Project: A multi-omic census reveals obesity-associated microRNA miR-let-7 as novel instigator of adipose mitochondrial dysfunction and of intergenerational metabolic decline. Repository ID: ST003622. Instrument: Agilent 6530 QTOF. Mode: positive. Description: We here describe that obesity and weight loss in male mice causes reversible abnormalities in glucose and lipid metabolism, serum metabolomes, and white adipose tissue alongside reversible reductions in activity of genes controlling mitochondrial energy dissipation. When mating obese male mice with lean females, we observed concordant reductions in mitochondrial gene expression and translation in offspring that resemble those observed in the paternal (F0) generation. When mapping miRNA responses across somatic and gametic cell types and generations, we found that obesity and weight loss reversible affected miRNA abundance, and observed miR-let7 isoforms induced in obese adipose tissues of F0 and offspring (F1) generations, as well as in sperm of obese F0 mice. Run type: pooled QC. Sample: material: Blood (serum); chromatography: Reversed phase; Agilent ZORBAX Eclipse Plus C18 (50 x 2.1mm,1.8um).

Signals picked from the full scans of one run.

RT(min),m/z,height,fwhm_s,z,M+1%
0.95,432.694,3.0e3,7,-,-
0.95,374.736,3.0e3,9,-,-
0.95,88.076,2.9e3,2,-,-
0.95,314.780,2.8e3,9,-,-
0.95,430.696,2.8e3,3,-,-
0.95,152.033,2.7e3,2,-,-
0.95,214.055,2.6e3,6,-,-
0.95,312.784,2.2e3,10,-,-
0.95,316.777,2.2e3,9,-,-
0.95,164.028,2.1e3,3,-,-
0.95,488.655,2.1e3,3,-,-
0.95,60.081,2.0e3,2,-,-
0.95,212.839,1.8e3,10,-,-
0.95,612.755,1.8e3,2,-,-
0.95,510.817,1.8e3,4,-,-
0.95,548.611,1.7e3,7,-,-
0.95,214.836,1.7e3,9,-,-
0.95,846.586,1.6e3,7,-,-
0.95,434.690,1.6e3,5,-,-
0.95,506.625,1.5e3,4,-,-
0.95,330.753,1.5e3,9,-,-
0.95,227.944,1.5e3,3,-,-
0.95,265.109,1.4e3,4,-,-
0.95,842.595,1.4e3,4,-,-
0.95,844.588,1.4e3,5,-,-
0.95,546.613,1.4e3,3,-,-
0.95,270.798,1.3e3,3,-,-
0.95,343.862,1.3e3,3,-,-
0.95,566.582,1.3e3,6,-,-
0.95,786.634,1.2e3,4,-,-
0.95,782.443,1.2e3,6,-,-
0.95,512.812,1.1e3,9,-,-
0.95,332.751,1.1e3,9,-,-
0.95,461.778,1.1e3,3,-,-
0.95,780.447,1.0e3,6,-,-
0.95,906.542,1.0e3,3,-,-
0.95,858.570,1.0e3,4,-,-
0.95,610.566,9.1e2,2,-,-
0.95,794.421,8.7e2,4,-,-
0.95,177.134,4.1e3,3,-,-
0.95,263.009,3.9e3,4,-,-
0.95,102.055,3.5e3,2,-,-
0.95,258.819,3.2e3,9,-,-
0.95,97.029,3.0e3,2,-,-
0.95,200.858,2.4e3,3,-,-
0.95,285.902,2.1e3,2,-,-
0.95,84.045,2.1e3,2,-,-
0.95,552.798,1.8e3,4,-,-
0.95,370.741,1.7e3,10,-,-
0.95,490.653,1.6e3,9,-,-
0.95,492.650,1.4e3,3,-,-
0.95,668.719,1.3e3,6,-,-
0.95,403.818,1.2e3,3,-,-
0.95,101.071,1.1e3,2,-,-
0.95,788.624,1.1e3,3,-,-
0.95,784.443,1.0e3,7,-,-
0.95,902.548,1.0e3,6,-,-
0.95,274.795,1.0e3,4,-,-
0.95,848.582,1.0e3,4,-,-
0.95,109.029,9.9e2,3,-,-
0.95,486.660,8.8e2,6,-,-
0.95,784.640,8.6e2,5,-,-
0.96,127.039,4.8e3,2,-,-
0.96,292.198,4.7e3,5,-,-
0.96,85.029,3.9e3,2,-,-
0.96,309.132,3.6e3,1,-,-
0.96,159.076,3.3e3,2,-,-
0.96,126.022,2.2e3,3,-,-
0.96,388.712,1.9e3,7,-,-
0.96,98.983,1.8e3,2,-,-
0.96,158.040,1.7e3,5,-,-
0.96,441.073,1.7e3,2,-,-
0.96,610.760,1.6e3,4,-,-
0.96,69.035,1.5e3,2,-,-
0.96,185.960,1.2e3,10,-,-
0.96,670.717,1.1e3,7,-,-
0.96,99.043,1.1e3,2,-,-
0.96,508.822,1.0e3,3,-,-
0.96,904.545,1.0e3,4,-,-
0.96,606.575,9.5e2,2,-,-
0.96,137.070,3.3e3,3,-,-
0.96,74.061,2.0e3,2,-,-
0.96,350.049,1.4e3,2,-,-
0.96,504.630,1.3e3,3,-,-
0.96,860.562,1.2e3,4,-,-
0.96,554.798,1.2e3,4,-,-
0.96,345.863,1.1e3,8,-,-
0.96,728.679,8.8e2,2,-,-
0.96,96.079,8.7e2,3,-,-
0.97,392.902,1.2e3,3,-,-
0.97,562.593,1.0e3,2,-,-
0.97,672.712,9.8e2,2,-,-
0.97,282.843,9.7e2,2,-,-
0.97,321.969,8.7e2,4,-,-
0.97,200.069,3.3e3,3,-,-
0.97,103.040,2.3e3,15,-,-
0.97,272.795,1.5e3,7,-,-
0.97,334.945,1.2e3,3,-,-
0.97,518.860,1.1e3,3,-,-
0.97,394.902,9.2e2,3,-,-
